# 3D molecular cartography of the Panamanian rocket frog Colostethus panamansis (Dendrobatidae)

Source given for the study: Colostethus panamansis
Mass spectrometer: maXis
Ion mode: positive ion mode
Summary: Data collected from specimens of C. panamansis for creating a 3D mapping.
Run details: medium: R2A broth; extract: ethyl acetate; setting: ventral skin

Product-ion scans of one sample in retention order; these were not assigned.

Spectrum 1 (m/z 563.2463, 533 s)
209.043	0.01
227.060	0.06
228.062	0.02
245.069	0.16
246.070	0.02
247.071	0.01
263.080	0.26
264.082	0.03
265.077	0.01
267.121	0.01
281.094	0.04
285.131	0.62
286.134	0.09
287.133	0.01
299.142	0.02
301.096	0.44
302.099	0.06
307.148	0.01
319.106	1.00
320.111	0.13
321.110	0.03
322.127	0.01
337.113	0.01

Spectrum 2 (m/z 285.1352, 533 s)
95.101	0.46
99.036	0.32
105.855	0.33
107.074	0.31
111.072	0.29
121.066	0.28
122.100	0.65
123.078	0.29
128.069	0.37
129.077	0.28
130.075	0.29
137.059	0.53
144.961	0.31
149.098	0.28
153.033	0.33
159.118	0.40
161.091	0.29
165.099	0.37
169.089	0.35
170.104	0.28
181.053	0.32
184.144	0.36
207.054	0.32
215.106	0.53
216.061	0.34
223.131	0.38
225.104	0.29
229.049	0.32
229.117	0.28
233.006	0.30
233.229	0.29
235.085	0.45
238.174	0.38
258.099	0.31
260.029	0.30
283.151	1.00

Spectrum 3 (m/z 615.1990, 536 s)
105.070	0.01
135.135	0.01
151.034	0.01
173.045	0.01
181.048	0.04
184.074	0.04
219.103	0.01
219.143	0.01
221.060	0.02
263.078	0.02
267.159	0.02
290.063	0.01
301.072	0.13
302.067	0.02
303.079	0.02
319.106	0.02
319.152	0.02
325.109	0.01
335.134	0.02
335.184	0.02
337.104	1.00
337.162	0.08
338.107	0.22
338.167	0.02
339.113	0.02
339.176	0.08
341.159	0.07
367.176	0.02
367.215	0.02
368.169	0.02
373.129	0.01
459.156	0.01
612.342	0.03
613.270	0.03
613.344	0.05
613.388	0.01

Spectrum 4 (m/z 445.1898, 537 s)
101.061	0.05
105.071	0.06
117.067	0.06
153.090	0.10
167.071	0.10
177.125	0.06
179.072	0.07
181.045	0.09
183.097	0.05
186.123	0.05
187.092	0.05
189.164	0.07
191.109	0.05
195.105	0.11
198.013	0.06
208.067	0.05
211.122	0.07
226.135	0.05
233.087	0.05
234.060	0.06
241.119	0.05
257.111	0.06
266.083	0.07
269.076	0.05
269.161	0.05
279.045	0.06
289.995	0.07
305.027	0.06
322.130	0.06
333.046	0.06
363.190	0.05
406.091	0.05
411.229	0.07
442.244	0.08
443.255	0.13
445.183	1.00

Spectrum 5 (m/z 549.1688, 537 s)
122.933	0.07
137.102	0.06
141.059	0.08
153.054	0.06
154.057	0.09
181.049	1.00
182.052	0.24
183.056	0.09
185.082	0.28
186.076	0.06
187.087	0.09
191.031	0.06
192.040	0.15
206.057	0.20
207.059	0.11
220.034	0.19
221.046	0.07
245.077	0.06
250.155	0.06
267.154	0.34
268.167	0.16
279.093	0.07
301.070	0.10
305.054	0.05
307.153	0.21
309.172	0.11
323.070	0.08
337.101	0.18
350.057	0.06
365.081	0.13
366.096	0.08
387.104	0.06
403.238	0.06
409.126	0.06
531.247	0.06
534.134	0.08

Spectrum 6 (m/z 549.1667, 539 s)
133.090	0.34
139.118	0.22
154.043	0.17
154.068	0.25
177.014	0.18
181.054	0.86
182.052	1.00
183.055	0.45
184.053	0.17
184.081	0.39
185.078	0.27
192.039	0.21
207.061	0.21
209.084	0.23
220.038	0.54
221.035	0.18
237.110	0.24
242.982	0.18
267.160	0.83
287.071	0.16
301.073	0.18
305.129	0.20
307.114	0.37
307.145	0.50
313.102	0.17
325.073	0.18
326.084	0.16
333.153	0.17
337.111	0.53
358.080	0.16
359.080	0.22
366.083	0.16
366.121	0.18
534.132	0.29
535.131	0.25
547.277	0.18

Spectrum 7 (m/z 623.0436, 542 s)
289.945	0.05
291.940	0.07
331.953	0.14
333.947	0.05
351.957	0.07
353.950	0.04
393.971	0.19
395.964	0.06
413.975	0.12
415.970	0.11
455.986	0.23
457.985	0.07
475.994	0.24
477.989	0.35
478.980	0.05
540.006	1.00
541.011	0.12
558.016	0.31

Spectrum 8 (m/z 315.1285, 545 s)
97.069	0.05
99.043	0.04
104.908	0.05
105.034	0.69
107.050	0.07
109.938	0.05
119.086	0.06
131.084	0.04
132.082	0.05
134.021	0.06
135.076	0.09
139.065	0.06
139.110	0.04
140.067	0.04
147.079	0.04
149.059	1.00
149.108	0.05
150.061	0.11
151.037	0.06
158.995	0.06
162.140	0.06
165.091	0.04
177.092	0.06
183.103	0.06
185.091	0.09
193.124	0.05
199.110	0.05
217.126	0.05
221.121	0.06
222.071	0.06
223.076	0.10
225.056	0.05
225.098	0.05
236.080	0.04
267.042	0.05
274.954	0.05

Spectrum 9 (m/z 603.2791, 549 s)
227.058	0.15
228.064	0.02
245.069	0.34
246.071	0.02
263.079	0.91
264.084	0.08
265.079	0.02
281.091	0.11
282.095	0.02
415.164	1.00
416.167	0.19
417.170	0.05
433.175	0.08
434.179	0.02

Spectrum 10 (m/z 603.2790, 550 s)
181.054	0.03
184.073	0.03
187.042	0.02
189.044	0.03
209.050	0.03
223.131	0.03
227.059	0.18
245.068	0.41
246.070	0.03
249.107	0.02
263.079	0.95
264.081	0.10
267.154	0.02
281.089	0.15
282.099	0.02
283.028	0.02
283.155	0.03
305.133	0.03
307.153	0.06
319.156	0.02
321.126	0.02
321.169	0.03
323.110	0.02
323.144	0.02
337.105	0.03
351.176	0.02
357.147	0.02
365.132	0.02
391.205	0.02
413.176	0.03
415.107	0.03
415.164	1.00
416.167	0.19
433.174	0.09
434.174	0.03
449.227	0.02

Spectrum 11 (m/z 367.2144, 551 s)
121.063	0.10
127.002	0.09
131.091	0.09
165.094	0.11
167.073	0.16
171.111	0.12
175.114	0.16
176.104	0.10
178.124	0.10
183.116	0.09
187.075	0.10
191.107	0.10
193.130	0.11
205.080	0.13
207.104	0.14
219.139	0.09
221.128	0.18
226.114	0.10
236.176	0.10
251.091	0.14
251.124	0.71
252.125	0.17
257.142	0.10
266.151	0.10
277.102	0.10
289.142	0.09
293.135	0.15
307.157	0.14
309.168	0.11
321.204	0.14
331.192	0.12
349.199	0.96
350.208	0.23
353.090	0.11
365.147	0.24
365.193	1.00

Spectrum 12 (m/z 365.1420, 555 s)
107.086	0.21
109.064	0.32
111.078	0.25
113.063	0.20
123.083	0.30
135.049	0.22
139.050	0.26
139.075	0.30
141.090	0.30
151.111	0.20
157.086	0.22
166.121	0.26
167.069	0.48
172.117	0.24
175.077	0.19
176.106	0.20
177.129	0.19
182.072	0.26
184.119	0.21
195.093	0.20
204.984	0.19
207.095	0.22
229.155	0.19
253.096	0.22
263.118	0.25
279.156	0.20
291.160	0.21
291.198	0.47
307.154	0.27
345.168	0.24
347.142	0.25
349.197	1.00
359.072	0.21
363.138	0.25
363.183	0.21
363.205	0.28

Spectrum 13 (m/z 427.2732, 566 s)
99.041	0.03
107.087	0.04
109.069	0.06
111.081	0.05
119.088	0.04
123.048	0.03
125.088	0.03
125.101	0.03
135.085	0.03
149.056	0.04
165.132	0.03
171.103	0.04
175.096	0.04
179.050	0.03
183.053	0.03
183.097	0.03
187.114	0.04
189.107	0.05
193.158	0.02
197.090	0.03
203.057	0.03
205.122	0.03
212.109	0.03
225.116	0.04
229.075	0.03
239.089	0.03
241.098	0.03
245.142	0.03
253.118	0.02
267.126	0.03
306.163	0.03
327.093	0.03
369.187	0.03
375.245	0.03
425.243	0.10
427.268	1.00

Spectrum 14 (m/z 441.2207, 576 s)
99.044	0.17
107.084	0.24
108.087	0.21
111.076	0.26
123.079	0.18
125.093	0.30
135.080	0.19
140.064	0.22
147.074	0.16
157.091	0.20
159.121	0.21
175.097	0.30
183.059	0.21
189.111	0.26
197.079	0.76
198.088	0.20
201.078	0.19
209.111	0.16
211.094	1.00
227.132	0.21
231.115	0.25
245.139	0.36
253.104	0.37
267.119	0.65
268.121	0.14
271.111	0.21
289.103	0.18
293.177	0.26
327.193	0.15
331.166	0.18
396.235	0.15
438.217	0.21
438.290	0.37
439.187	0.19
439.222	0.27
439.283	0.35

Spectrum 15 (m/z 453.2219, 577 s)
97.108	0.06
105.074	0.05
123.080	0.11
125.096	0.09
152.074	0.07
153.087	0.06
161.095	0.05
164.115	0.07
167.106	0.07
171.103	0.07
172.120	0.05
183.065	0.05
187.146	0.07
189.111	0.11
209.079	1.00
210.081	0.14
211.092	0.09
221.123	0.05
227.128	0.10
228.247	0.06
243.120	0.10
245.132	0.18
246.142	0.05
265.103	0.32
265.143	0.05
267.125	0.16
289.170	0.05
335.180	0.09
336.203	0.06
345.715	0.05
433.215	0.12
433.250	0.07
434.256	0.07
434.330	0.05
450.251	0.08
451.258	0.64

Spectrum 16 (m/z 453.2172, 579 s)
121.095	0.10
125.084	0.09
137.099	0.13
140.055	0.08
140.122	0.08
148.118	0.09
152.110	0.09
153.092	0.10
157.101	0.08
165.086	0.11
175.148	0.08
189.118	0.08
195.105	0.11
199.071	0.08
207.089	0.08
209.077	0.42
219.049	0.09
223.058	0.09
229.147	0.09
247.133	0.09
265.105	0.11
267.118	0.11
282.266	0.11
283.114	0.09
287.120	0.09
335.176	0.28
336.183	0.09
370.187	0.09
393.144	0.10
393.177	0.11
393.220	0.08
433.256	0.23
435.209	0.12
438.179	0.08
450.257	0.22
451.268	1.00

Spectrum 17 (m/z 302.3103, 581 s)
98.068	0.01
102.094	0.04
106.087	0.02
107.089	0.02
125.100	0.01
142.050	0.01
145.101	0.01
147.114	0.02
163.079	0.01
165.091	0.01
167.036	0.01
171.116	0.01
176.982	0.01
177.129	0.01
185.024	0.01
185.045	0.01
188.112	0.01
189.054	0.01
198.068	0.01
213.092	0.01
219.114	0.01
223.148	0.01
223.167	0.01
224.030	0.01
227.132	0.01
232.020	0.01
240.277	0.01
247.137	0.01
249.105	0.01
250.054	0.01
255.293	0.01
258.280	0.02
284.294	0.14
285.295	0.02
286.310	0.01
302.306	1.00

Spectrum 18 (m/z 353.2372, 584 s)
95.085	0.03
107.086	0.04
112.079	0.01
119.051	0.01
121.101	0.01
125.060	0.02
126.097	0.02
127.075	0.02
131.091	0.01
133.025	0.01
135.118	0.01
137.102	0.01
140.986	0.01
147.116	0.02
149.099	0.02
160.063	0.02
165.097	0.02
167.106	0.02
171.094	0.01
173.092	0.01
187.072	0.01
199.151	0.02
200.080	0.01
206.077	0.01
209.093	0.01
209.117	0.01
223.135	0.01
224.139	0.02
241.116	0.01
245.150	0.02
251.131	0.01
257.148	0.02
276.114	0.01
295.149	0.02
333.203	0.06
351.213	1.00

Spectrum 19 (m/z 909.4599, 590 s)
163.103	0.05
183.105	0.07
203.097	0.05
227.138	0.05
293.125	0.05
369.184	0.07
369.221	0.09
377.103	0.06
386.173	0.05
391.223	0.06
397.114	0.05
421.230	0.05
426.207	0.06
439.174	0.06
449.182	0.12
455.219	0.32
456.258	0.10
471.183	0.06
472.184	0.05
475.225	0.07
477.207	1.00
478.142	0.05
478.213	0.25
479.220	0.09
479.246	0.15
481.305	0.05
483.266	0.10
489.280	0.05
493.180	0.05
493.292	0.07
509.264	0.06
511.263	0.08
512.259	0.05
521.277	0.06
648.363	0.06
907.503	0.11

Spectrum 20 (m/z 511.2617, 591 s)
101.057	0.22
111.077	0.24
121.101	0.30
143.103	0.24
149.088	0.24
151.035	0.21
151.081	0.28
161.100	0.19
165.104	0.19
171.108	0.24
184.068	0.34
187.116	0.28
189.117	0.50
227.143	0.28
229.123	0.27
230.005	0.20
241.146	0.21
245.134	0.27
246.140	0.20
251.132	0.23
261.122	0.36
267.123	1.00
275.124	0.19
299.159	0.26
323.140	0.28
333.083	0.23
333.161	0.34
365.188	0.21
393.231	0.26
451.255	0.19
452.276	0.28
453.252	0.27
476.381	0.20
509.231	0.55
509.276	0.62
509.312	0.67

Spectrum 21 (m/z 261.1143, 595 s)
111.045	0.39
123.081	1.00
133.102	0.37
139.976	0.42
151.145	0.54
161.094	0.62
166.084	0.38
173.102	0.58
181.091	0.51
186.055	0.37
190.092	0.66
199.108	0.46
217.042	0.40
223.073	0.59
224.878	0.52
225.063	0.51
227.037	0.67
247.141	0.42

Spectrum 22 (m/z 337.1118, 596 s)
95.077	0.02
105.033	0.05
109.062	0.02
109.104	0.02
111.083	0.02
119.047	0.02
133.065	0.02
133.106	0.02
135.080	0.02
146.102	0.02
161.132	0.02
167.105	0.02
174.095	0.02
180.097	0.02
183.134	0.02
192.136	0.02
207.101	0.02
221.114	0.03
226.052	0.02
227.091	0.02
228.020	0.02
228.999	0.02
231.099	0.02
235.908	0.02
245.065	0.02
247.016	0.04
250.110	0.03
263.179	0.02
289.198	0.02
293.165	0.02
304.074	0.02
318.313	0.02
319.205	0.02
335.146	1.00
335.221	0.05
337.107	0.13

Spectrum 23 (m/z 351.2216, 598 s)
96.088	0.03
101.051	0.04
106.086	0.04
111.084	0.03
112.056	0.03
112.075	0.04
135.116	0.05
139.115	0.04
151.151	0.03
159.116	0.03
161.098	0.03
161.129	0.03
163.075	0.04
165.125	0.03
168.104	0.07
171.104	0.03
177.095	0.03
179.103	0.05
199.152	0.02
200.027	0.04
205.125	0.03
206.124	0.03
227.147	0.03
232.127	0.03
236.142	0.02
251.085	0.03
253.209	0.03
260.030	0.03
289.179	0.03
292.191	0.03
293.136	0.02
333.243	0.03
334.281	0.03
335.207	0.03
349.155	0.05
349.198	1.00

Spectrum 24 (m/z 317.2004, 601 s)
97.103	0.16
99.080	0.06
105.033	0.20
106.037	0.06
109.102	0.06
111.083	0.07
113.945	0.06
115.081	0.07
129.090	0.07
134.993	0.05
135.086	0.05
139.074	0.19
145.101	0.08
149.060	1.00
150.064	0.44
151.062	0.07
151.983	0.07
157.099	0.06
161.127	0.07
167.107	0.08
173.132	0.10
175.096	0.09
185.008	0.05
190.167	0.05
199.107	0.06
206.078	0.05
209.115	0.08
221.197	0.07
223.166	0.06
234.133	0.07
245.146	0.05
250.141	0.08
251.079	0.06
272.139	0.05
301.216	0.06
304.057	0.05

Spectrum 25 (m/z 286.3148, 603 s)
95.085	0.25
103.053	0.24
105.035	0.19
105.066	0.19
113.059	0.24
119.084	0.38
121.103	0.31
123.082	0.25
133.064	0.17
135.117	0.41
147.081	0.43
157.105	0.25
162.065	0.21
165.127	0.25
169.027	0.19
169.121	0.19
189.135	0.18
190.045	0.18
191.109	0.18
193.126	0.16
194.111	0.23
200.010	0.20
203.003	0.19
213.127	0.21
227.143	0.19
233.153	0.16
235.158	0.20
242.241	0.44
244.170	0.20
252.204	0.17
259.084	0.21
268.299	1.00
269.141	0.20
269.298	0.18

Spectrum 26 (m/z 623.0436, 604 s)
269.935	0.05
289.942	0.05
331.953	0.13
349.962	0.04
351.957	0.06
353.952	0.07
373.964	0.05
393.972	0.27
413.975	0.11
415.971	0.16
455.988	0.17
457.985	0.08
475.993	0.25
477.990	0.43
540.006	1.00
541.008	0.14
558.012	0.36
559.018	0.06

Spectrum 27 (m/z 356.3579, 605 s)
97.101	0.04
102.091	0.14
106.086	0.19
135.076	0.05
294.315	0.04
312.330	0.12
338.340	1.00
339.343	0.19

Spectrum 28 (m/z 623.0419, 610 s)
192.138	0.06
289.945	0.05
329.956	0.05
331.954	0.07
333.949	0.04
349.963	0.05
351.959	0.09
352.945	0.04
393.971	0.16
413.975	0.13
415.975	0.09
455.990	0.16
457.991	0.06
475.991	0.22
477.988	0.28
478.992	0.05
540.006	0.78
541.010	0.14
558.015	0.25
559.020	0.06
621.291	0.04
621.390	0.07
623.033	1.00

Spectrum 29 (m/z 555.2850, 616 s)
95.086	0.08
105.071	0.06
131.086	0.11
133.098	0.07
145.102	0.06
147.117	0.12
153.092	0.07
159.075	0.07
159.118	0.11
163.114	0.07
169.126	0.06
187.151	0.06
189.110	0.06
192.138	0.07
215.179	0.07
221.117	0.06
227.131	0.09
233.191	0.21
245.139	0.06
255.163	0.06
315.193	0.12
327.192	0.06
339.177	0.07
365.133	0.07
375.211	0.28
376.212	0.06
435.234	0.53
436.238	0.22
437.243	0.10
495.256	0.72
496.257	0.20
536.331	0.06
552.320	0.12
553.261	0.11
553.304	0.20
555.278	1.00

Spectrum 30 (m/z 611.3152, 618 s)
107.088	0.06
121.101	0.06
125.094	0.07
127.111	0.08
143.106	0.09
162.103	0.05
165.092	0.07
167.067	0.07
185.079	0.05
191.117	0.08
193.129	0.07
197.077	0.09
211.093	0.35
212.091	0.05
213.167	0.07
223.095	0.06
227.128	0.27
228.130	0.14
235.146	0.05
291.193	0.09
293.173	0.06
303.195	0.06
337.101	0.12
401.219	0.17
415.241	0.05
416.255	0.05
423.197	1.00
424.203	0.22
433.234	0.06
437.213	0.44
438.216	0.18
493.247	0.18
553.263	0.21
554.275	0.06
608.345	0.08
609.322	0.31

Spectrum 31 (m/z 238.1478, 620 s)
95.052	0.03
105.034	0.03
106.037	0.01
107.087	0.01
108.076	0.02
109.063	0.13
109.099	0.02
117.067	0.02
119.088	0.02
120.080	0.02
135.101	0.02
136.039	0.01
136.111	0.12
137.093	0.07
145.839	0.02
148.075	0.14
148.117	0.02
149.080	0.07
150.085	0.02
150.130	0.04
151.130	0.01
156.031	0.01
157.100	0.01
160.112	0.02
162.093	0.03
163.075	0.01
164.085	0.01
178.023	0.01
178.122	1.00
178.159	0.01
179.124	0.17
180.128	0.03
182.064	0.01
193.136	0.02
196.147	0.02
219.212	0.01

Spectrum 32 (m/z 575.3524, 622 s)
97.100	0.20
125.096	0.51
126.099	0.10
135.080	0.07
139.076	0.07
143.109	0.15
153.089	0.22
171.099	0.27
187.127	0.07
189.111	1.00
190.112	0.13
193.124	0.08
199.131	0.08
213.117	0.11
227.126	0.90
228.130	0.14
229.142	0.13
245.137	0.45
246.137	0.09
261.114	0.07
337.106	0.14
369.228	0.43
370.237	0.13
387.237	0.67
388.242	0.18
397.226	0.18
398.222	0.08
399.237	0.10
415.230	0.18
416.234	0.14
516.269	0.09
539.321	0.26
540.324	0.12
557.336	0.17
558.326	0.07
573.308	0.15

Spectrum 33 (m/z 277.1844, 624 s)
107.084	0.03
120.082	0.03
121.104	0.05
123.082	0.04
131.086	0.03
134.103	0.04
135.117	0.05
136.995	0.04
145.107	0.08
147.042	0.06
149.093	0.06
149.131	0.03
155.007	0.04
159.090	0.04
171.041	0.03
175.119	0.03
177.122	0.03
179.080	0.04
179.108	0.35
180.106	0.03
183.112	0.03
187.113	0.03
191.085	0.04
192.135	0.03
203.176	0.03
208.094	0.03
219.138	0.15
227.038	0.03
232.181	0.04
233.115	0.03
235.167	1.00
236.174	0.13
237.184	0.08
239.049	0.03
261.151	0.05
261.228	0.04

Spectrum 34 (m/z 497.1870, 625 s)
105.033	0.03
107.086	0.05
109.063	0.05
109.103	0.04
118.090	0.03
119.083	0.04
125.096	0.04
131.084	0.03
133.104	0.03
139.067	0.03
150.065	0.04
157.085	0.04
161.130	0.03
175.140	0.04
187.109	0.03
195.116	0.04
211.092	0.04
223.146	0.03
233.078	1.00
233.190	0.04
234.082	0.14
235.079	0.03
251.128	0.03
277.068	0.03
295.227	0.03
305.098	0.06
317.202	0.03
318.212	0.03
375.142	0.05
377.229	0.17
381.092	0.86
382.096	0.20
437.251	0.13
438.256	0.05
495.236	0.03
495.311	0.03

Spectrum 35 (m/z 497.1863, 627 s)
121.101	0.01
123.117	0.01
125.099	0.01
129.052	0.02
133.100	0.01
135.081	0.01
135.117	0.01
149.058	0.01
149.094	0.01
157.083	0.01
165.092	0.01
169.085	0.01
173.132	0.01
233.080	0.34
233.156	0.01
234.086	0.03
277.069	0.05
278.072	0.01
305.102	0.01
317.211	0.02
318.217	0.01
375.143	0.02
377.235	0.03
378.237	0.01
381.096	0.25
382.104	0.05
383.110	0.01
437.256	0.06
438.251	0.01
495.303	0.01
495.336	0.01
497.181	1.00

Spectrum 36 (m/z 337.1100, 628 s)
101.061	0.05
119.073	0.06
121.103	0.06
123.045	0.05
133.100	0.07
135.122	0.06
137.026	0.05
144.096	0.06
146.104	0.05
149.063	0.07
149.098	0.10
150.066	0.06
165.125	0.05
177.053	0.09
188.094	0.05
193.092	0.07
194.123	0.06
198.112	0.06
201.049	0.06
208.140	0.06
216.150	0.06
219.211	0.05
221.116	0.06
231.060	0.05
235.135	0.05
237.076	0.05
249.098	0.06
260.104	0.07
261.148	0.05
267.115	0.05
277.179	0.06
306.139	0.06
317.201	0.09
335.216	1.00
335.349	0.10
337.105	0.38

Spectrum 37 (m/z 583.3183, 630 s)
107.085	0.07
117.067	0.06
119.088	0.06
121.100	0.07
145.101	0.07
147.115	0.07
161.129	0.11
165.132	0.06
175.147	0.07
178.166	0.06
199.150	0.06
209.116	0.07
209.155	0.06
211.134	0.09
227.130	0.11
233.078	0.06
243.209	0.06
259.203	0.07
293.207	0.07
319.196	0.07
337.104	0.09
343.224	0.18
403.246	0.55
404.250	0.11
407.247	0.09
463.269	0.58
464.275	0.25
465.275	0.09
521.281	0.11
522.268	0.07
523.288	1.00
524.290	0.22
558.017	0.10
565.315	0.07
580.347	0.06
581.320	0.66

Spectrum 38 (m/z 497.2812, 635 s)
109.099	0.04
121.098	0.06
133.100	0.06
141.092	0.08
149.059	0.07
149.130	0.04
159.115	0.07
175.145	0.12
181.109	0.04
189.131	0.05
193.166	0.05
199.100	0.04
207.102	0.05
215.178	0.04
217.163	0.05
217.198	0.06
218.201	0.05
223.134	0.05
234.155	0.04
305.174	0.05
315.194	0.05
317.175	0.09
317.208	0.26
318.210	0.11
375.213	0.08
377.229	0.41
378.201	0.06
378.229	0.11
435.236	0.20
436.228	0.08
437.251	1.00
438.213	0.08
438.254	0.14
494.317	0.07
495.257	0.29
495.330	0.14

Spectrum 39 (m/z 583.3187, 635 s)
107.085	0.09
121.100	0.18
125.094	0.12
131.083	0.12
133.084	0.16
145.100	0.12
159.121	0.11
161.132	0.10
177.166	0.15
183.097	0.09
189.134	0.18
191.107	0.13
201.164	0.15
205.112	0.10
215.180	0.11
227.116	0.11
227.133	0.09
261.219	0.32
269.228	0.12
277.179	0.09
343.229	0.21
344.218	0.14
401.227	0.14
403.245	0.40
404.256	0.12
461.246	0.14
463.267	1.00
464.241	0.15
464.271	0.32
465.241	0.09
521.276	0.26
523.290	0.79
524.288	0.35
580.297	0.12
580.352	0.14
581.324	0.55

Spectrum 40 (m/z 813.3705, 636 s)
133.101	0.05
157.098	0.05
251.179	0.09
271.168	0.05
311.198	0.16
312.201	0.06
371.218	0.05
372.223	0.07
395.106	0.09
397.226	0.05
401.211	0.04
402.317	0.07
437.190	0.46
438.202	0.15
439.195	0.12
453.223	0.05
483.288	0.04
513.277	0.07
517.289	0.05
529.315	0.05
573.260	0.07
573.299	0.06
633.317	0.07
634.304	0.06
693.308	0.12
693.346	0.13
694.317	0.08
751.376	0.06
753.336	0.38
754.333	0.13
755.334	0.06
810.445	0.05
811.373	0.12
811.431	0.11
811.480	0.13
813.374	1.00
